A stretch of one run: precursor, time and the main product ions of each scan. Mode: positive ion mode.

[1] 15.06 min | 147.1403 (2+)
[58.9361|4,60.0455|4,65.7961|3,68.4626|4,69.0709|6,70.0742|5,71.3779|3,72.0454|4,74.0494|4,74.4493|4,77.5971|4,77.7034|3,77.7099|5,77.7227|4,77.7535|3,77.7750|4,81.1771|4,84.8970|3,86.0972|70,87.1005|46,88.0981|7,88.1035|38,107.8782|5,130.1133|81,131.0012|5,147.1399|100,152.7952|7,152.8082|5]

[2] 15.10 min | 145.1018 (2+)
[60.0454|6,69.0707|12,72.0452|13,86.0972|100,103.1234|1,128.1073|66]

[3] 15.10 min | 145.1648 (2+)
[60.0452|5,69.0707|15,72.0453|14,86.0972|100,128.1073|64,153.4154|1]

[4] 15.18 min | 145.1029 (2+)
[60.0453|6,69.0708|12,72.0453|14,86.0972|100,103.1234|2,128.1073|75]

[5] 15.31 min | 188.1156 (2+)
[56.0504|5,58.0661|13,60.0817|12,72.0818|5,78.0635|13,84.0451|71,84.0816|6,85.0291|6,86.0974|5,100.0763|15,100.5922|30,102.0555|55,114.5894|6,117.1028|20,130.0500|25,131.7127|4,133.5970|52,142.1105|6,156.1076|33,165.1130|100,169.0974|22,179.1103|21,183.1496|49,188.1157|89,211.1437|5,228.1711|31,246.1809|36,300.3554|13]

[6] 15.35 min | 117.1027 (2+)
[58.0661|5,64.4140|1,68.7125|1,68.7875|1,71.0692|4,71.5812|1,71.6025|1,71.6863|1,72.0452|6,74.6556|1,74.6605|1,74.6787|1,74.6832|1,77.9379|1,77.9625|2,77.9786|1,77.9834|1,78.0312|1,81.4353|1,81.5407|1,85.1816|1,85.2091|1,85.2146|1,85.2869|1,93.5148|1,100.0762|100,103.0975|1,117.1028|2]

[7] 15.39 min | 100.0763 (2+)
[55.0552|1,56.0504|3,58.0662|2,65.9224|1,68.7077|1,68.7490|1,70.6940|1,71.5632|1,72.0451|9,74.6389|1,74.6476|1,74.6652|1,77.8798|1,77.8843|1,77.9390|1,77.9452|2,77.9638|2,77.9733|1,77.9885|1,81.4583|1,83.0861|2,85.1633|1,85.2110|1,86.3616|1,93.4914|1,96.2209|2,100.0763|100,108.5506|1]

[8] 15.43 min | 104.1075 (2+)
[58.0660|3,59.0738|1,60.0817|22,104.1076|100]

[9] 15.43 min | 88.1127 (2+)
[51.1600|6,54.1278|5,62.8822|5,70.0660|22,71.0037|5,71.0863|100,74.0714|5,74.1323|5,74.1503|5,74.1556|7,74.1604|6,74.2784|6,74.2830|6,74.2992|5,77.4005|5,77.4140|6,77.4401|5,77.5292|5,84.4892|6,84.5182|7,84.6113|7,84.8301|6,88.1128|48,96.2245|6,107.8788|6]

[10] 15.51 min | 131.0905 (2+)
[55.0551|1,60.0453|3,72.0452|11,72.0816|58,114.0918|100]

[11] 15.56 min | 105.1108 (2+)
[58.0660|1,59.0694|1,60.0816|9,61.0787|2,61.0850|14,70.6915|1,73.7209|1,76.9785|1,77.9389|1,79.0549|1,80.3308|1,80.4358|1,84.1308|1,84.1368|1,96.2187|1,101.7958|1,103.0543|1,105.1109|100]

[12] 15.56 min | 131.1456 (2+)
[55.0551|3,60.0453|3,72.0452|9,72.0816|60,114.0918|100]

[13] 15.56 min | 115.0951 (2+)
[54.1256|2,55.0551|3,56.0585|7,60.0452|3,61.0486|2,70.3413|2,70.4599|2,70.6943|2,72.0452|6,72.0814|7,73.0486|9,73.0848|15,73.4945|2,76.7248|2,76.7524|2,77.9418|2,80.0848|2,80.2024|2,83.8590|2,83.8642|2,83.8904|2,83.8963|2,87.7546|2,87.8049|2,107.8777|2,112.3493|2,115.0952|100,118.6044|2]

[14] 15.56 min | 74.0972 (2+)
[56.0505|4,62.8813|1,62.9142|1,65.4198|1,65.4242|1,65.4549|1,68.1425|1,68.1577|1,70.6939|1,71.0210|1,71.0255|1,71.0922|1,71.1042|1,74.0973|100,77.2887|1,77.3269|1,77.4088|1,77.4141|1,77.5059|1,80.6817|1,80.7326|1,80.8727|1,80.8779|1,86.3571|1,86.3626|1,88.5024|1,92.7074|1,92.7578|1]

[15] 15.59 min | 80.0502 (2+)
[53.0396|2,80.0503|100]

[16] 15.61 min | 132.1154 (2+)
[60.0453|3,72.0452|6,72.0816|22,73.0486|6,73.0849|40,86.0972|3,114.0918|5,115.0953|100]

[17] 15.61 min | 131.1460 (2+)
[55.0552|2,60.0453|4,72.0452|10,72.0816|60,114.0918|100]

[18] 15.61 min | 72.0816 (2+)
[55.0551|2,72.0816|100]

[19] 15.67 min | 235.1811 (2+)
[58.0660|5,86.0972|100,235.1808|48]

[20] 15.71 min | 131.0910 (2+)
[60.0454|2,72.0452|9,72.0816|50,114.0918|100]

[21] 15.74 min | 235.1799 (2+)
[58.0660|6,86.0971|100,235.1806|44]

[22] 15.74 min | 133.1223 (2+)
[71.0370|2,72.0816|46,73.0488|3,73.0850|24,74.0495|7,74.0882|14,74.0953|2,77.3492|2,77.3730|3,77.4001|2,77.4446|3,77.9424|2,80.8214|3,80.8473|3,80.9244|2,80.9467|2,84.6445|3,86.3624|2,88.5448|3,92.8090|3,92.9025|2,115.0953|10,116.0974|100,121.7837|2,130.6525|2,133.1234|25,152.3907|2,152.4031|2]

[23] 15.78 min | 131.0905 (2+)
[55.0550|2,60.0453|4,72.0452|12,72.0816|61,114.0917|100]

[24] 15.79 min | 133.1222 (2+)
[62.0495|2,70.6927|2,72.0816|44,73.0849|26,73.6930|2,73.7392|2,74.0495|8,74.0825|3,74.0884|12,77.0030|3,77.0344|2,77.0961|2,77.9385|2,80.4615|2,80.5606|2,80.5915|2,84.1638|2,84.1808|2,84.2380|2,84.2638|2,86.3576|2,88.2288|2,88.2354|2,92.4885|3,115.0953|8,116.0973|100,121.7823|2,133.1238|23]

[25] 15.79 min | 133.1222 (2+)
[58.9361|2,70.4670|2,70.4875|2,70.5314|2,72.0816|45,72.8167|2,73.0486|3,73.0848|22,73.5305|2,74.0494|3,74.0881|14,76.7477|2,76.7615|3,76.8019|2,77.8190|2,77.8962|2,80.2099|2,80.4536|2,83.8857|4,83.8908|2,83.8960|2,87.8311|3,92.0737|2,101.4949|2,115.0953|9,116.0973|100,131.1066|3,133.1238|25]

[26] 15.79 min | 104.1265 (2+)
[58.0660|14,59.0737|4,60.0816|100]

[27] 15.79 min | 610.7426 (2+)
[57.0345|19,73.0292|8,75.0449|63,77.7296|7,77.7379|6,77.8274|6,84.0449|40,84.9558|7,84.9653|7,85.0287|21,96.0451|15,97.0290|8,126.0553|36,138.0553|53,144.0658|15,145.0500|15,163.0600|23,168.0661|6,186.0765|21,204.0869|100,300.3412|80,325.1113|21,343.1236|6,350.1435|6,366.1393|20,431.1704|16,439.1690|9,861.3272|7]

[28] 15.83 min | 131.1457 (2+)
[55.0551|1,60.0453|4,72.0452|11,72.0816|63,114.0918|100]

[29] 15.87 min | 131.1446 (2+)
[55.0552|1,60.0453|3,72.0452|11,72.0816|51,114.0917|100]

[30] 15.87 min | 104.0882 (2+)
[58.0660|10,59.0738|4,60.0816|100]

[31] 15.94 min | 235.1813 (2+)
[58.0660|7,86.0972|100,235.1808|46]

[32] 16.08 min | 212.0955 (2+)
[58.0660|5,59.0501|1,70.0660|1,72.0816|4,88.0763|1,90.0920|3,123.0112|3,168.0693|1,212.0952|100]

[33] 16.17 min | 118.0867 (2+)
[55.0552|16,59.3802|3,63.4892|3,69.6088|3,70.6994|3,70.9735|3,72.0816|100,74.0259|3,77.2195|3,77.2633|3,77.2795|3,77.3147|4,77.9472|4,80.7520|3,80.7589|3,80.8272|3,84.3784|4,84.3960|3,84.4576|3,84.4638|3,84.4720|3,84.5153|3,84.5211|4,101.0607|6,107.8831|4,118.0869|6,131.9433|3]

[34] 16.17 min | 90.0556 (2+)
[55.0552|21,65.6723|5,68.2259|7,68.2461|7,70.6987|6,71.1318|7,71.1366|9,71.1440|6,71.1770|7,72.0816|100,73.0655|8,74.1949|7,74.2024|7,74.2180|6,74.3116|7,77.4476|6,77.4542|7,77.4789|6,77.5054|6,77.5520|7,77.5787|6,77.6332|6,77.8047|6,77.9452|9,86.3667|7,90.0553|6,101.0787|6,107.8859|8]

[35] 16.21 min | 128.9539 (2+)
[54.1263|2,61.9749|2,62.9825|20,64.4171|2,67.2885|2,70.6992|2,71.5646|2,74.6630|3,77.8513|2,77.9236|2,77.9429|2,77.9479|2,77.9906|2,78.0075|2,78.0779|2,78.0956|2,78.1414|2,81.4447|2,85.1817|2,85.2544|2,86.3638|2,89.2722|2,93.3928|2,93.6007|2,96.2275|2,103.1899|2,128.9537|100,131.7312|3]

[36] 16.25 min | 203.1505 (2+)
[64.4104|1,70.0659|61,71.0612|23,72.0816|3,77.2218|1,77.2648|1,77.3227|1,77.3587|1,77.4010|1,77.9375|1,80.7112|1,80.7985|1,84.3940|1,84.5144|1,88.0875|13,88.4862|1,92.7518|1,96.2202|1,97.3251|1,102.2545|1,107.8707|1,115.0868|10,116.0709|28,133.0973|19,158.1287|9,172.1080|29,181.8760|1,203.1504|100]

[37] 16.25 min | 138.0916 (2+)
[64.4092|3,70.5258|4,70.5801|4,70.6856|3,70.6917|4,73.5463|3,75.9688|3,76.7633|4,76.7874|4,76.9320|5,77.0294|3,77.9355|3,80.3596|4,80.3881|4,84.0987|4,91.0546|12,92.0497|4,93.0704|7,103.0543|6,107.8673|5,121.0651|100,121.7772|4,131.4455|4,136.5640|3]

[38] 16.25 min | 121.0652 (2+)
[53.0396|6,53.9223|1,55.0187|1,56.0973|1,73.5641|1,73.7751|1,77.0391|4,83.5708|1,83.7990|1,91.0549|26,92.0474|1,92.1041|1,93.0705|31,95.0497|16,103.0547|32,103.5954|1,105.0452|11,107.8724|1,121.0651|100]

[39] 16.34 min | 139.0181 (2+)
[55.8414|9,56.9657|100,59.1031|9,63.6170|10,64.4119|10,68.4758|10,71.4620|12,74.9032|10,77.8072|16,77.9401|9,86.3610|11,93.7283|9,113.2903|9,120.2699|9,121.7781|9,122.0688|56,149.4116|9,153.5541|12,159.0626|13]

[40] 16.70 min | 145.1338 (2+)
[58.9325|5,60.0453|6,69.0707|8,71.3623|5,71.5460|5,71.6756|6,72.0455|6,72.0816|48,74.6625|5,77.8151|6,77.8497|8,77.8578|5,85.2526|5,86.0971|100,86.3613|6,89.2654|5,93.4739|5,96.2191|6,100.4602|5,102.8432|5,103.4191|5,121.9669|10,128.1072|78,132.1853|5,134.5018|5,145.1336|71,149.5942|5,153.4617|5]

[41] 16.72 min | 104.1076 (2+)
[58.0660|3,60.0817|19,71.5484|1,74.4624|1,77.8428|1,93.2233|1,104.1075|100,107.8824|1,121.7837|1]

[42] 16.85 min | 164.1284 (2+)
[58.0660|12,76.0764|1,88.0763|5,102.0919|7,120.1022|9,164.1283|100]

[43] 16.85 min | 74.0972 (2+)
[54.1236|3,56.0505|4,57.0348|2,57.0708|60,64.4125|3,65.5237|4,65.5815|2,68.2243|3,68.3317|3,71.0988|3,74.0972|100,77.3757|3,77.4129|4,77.9400|3,86.3578|3,88.6018|3]

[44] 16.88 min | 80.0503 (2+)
[53.0395|2,80.0503|100]

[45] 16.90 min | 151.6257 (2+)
[58.0660|31,59.0738|23,60.0816|3,68.7953|1,71.4916|1,72.0818|1,74.0608|3,74.6084|1,77.8499|1,77.8815|1,77.8872|1,77.9409|1,77.9555|1,78.0677|1,84.0815|3,85.3624|1,86.3581|1,107.8717|1,114.1277|4,121.7814|1,128.6229|7,131.7340|1,138.5538|1,151.6257|100,153.6098|1,153.6552|1,163.2044|1,300.3323|2]

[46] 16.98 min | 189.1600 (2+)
[56.0505|2,58.9332|2,60.0817|39,67.0551|6,70.9192|1,70.9647|2,70.9727|1,74.0120|1,74.0392|1,77.2176|1,77.2639|1,77.2689|2,77.2737|1,77.9384|1,80.7717|1,80.7998|1,84.0815|85,84.4855|2,84.6563|1,88.4872|1,102.2236|1,102.2306|1,130.0864|68,131.9697|1,131.9812|2,149.4649|1,184.4767|1,189.1599|100]

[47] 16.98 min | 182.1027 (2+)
[54.1249|1,56.9657|2,60.0453|3,68.0503|2,69.0341|9,71.0495|1,74.2567|1,74.3832|2,77.4845|1,77.6369|1,77.9407|1,81.0115|1,84.8454|1,85.0289|2,87.0448|2,88.7062|1,96.2207|1,99.9712|2,103.0396|2,110.0606|2,111.0449|3,117.9812|2,129.0549|8,131.1986|2,135.9924|1,153.0314|2,164.0923|15,182.1025|100]

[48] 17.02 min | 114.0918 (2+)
[55.0550|2,58.9312|1,64.4097|1,69.0708|4,71.5536|1,71.5926|1,72.0815|2,74.6300|1,74.6591|1,74.7389|1,74.7470|1,74.7611|1,77.8767|1,77.8834|1,77.9086|2,77.9387|1,77.9717|1,78.0252|1,78.0403|1,79.0550|6,81.4088|1,85.1853|1,85.1925|1,86.3568|1,96.0814|6,96.2173|1,97.0656|1,114.0918|100]

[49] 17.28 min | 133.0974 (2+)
[70.0660|100,74.3319|1,74.4535|1,74.5311|1,77.6169|1,77.7845|1,81.3073|1,84.8351|1,86.3540|1,93.1640|1,93.3142|1,108.0153|1,115.0870|8,116.0710|48,131.5922|1,133.0978|4,153.4605|1]

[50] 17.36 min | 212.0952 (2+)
[58.0661|5,59.0500|1,72.0816|4,88.0762|2,90.0922|3,123.0114|3,168.0692|1,212.0953|100]

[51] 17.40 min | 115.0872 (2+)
[54.1241|1,70.0660|100,74.7030|1,77.9626|1,77.9849|1,87.0922|1,96.2210|1,97.0766|6,107.8722|1,115.0871|28]

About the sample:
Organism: Homo sapiens
Instrument: Thermo Q Exactive HF hybrid Orbitrap
Time: infancy
Clinical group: peanut allergic
Material: feces
Sample: allergic infant: Allergic infant; chromatography: HILIC; SeQuant ZIC-pHILIC (150 x 2.1 mm,5um)
Data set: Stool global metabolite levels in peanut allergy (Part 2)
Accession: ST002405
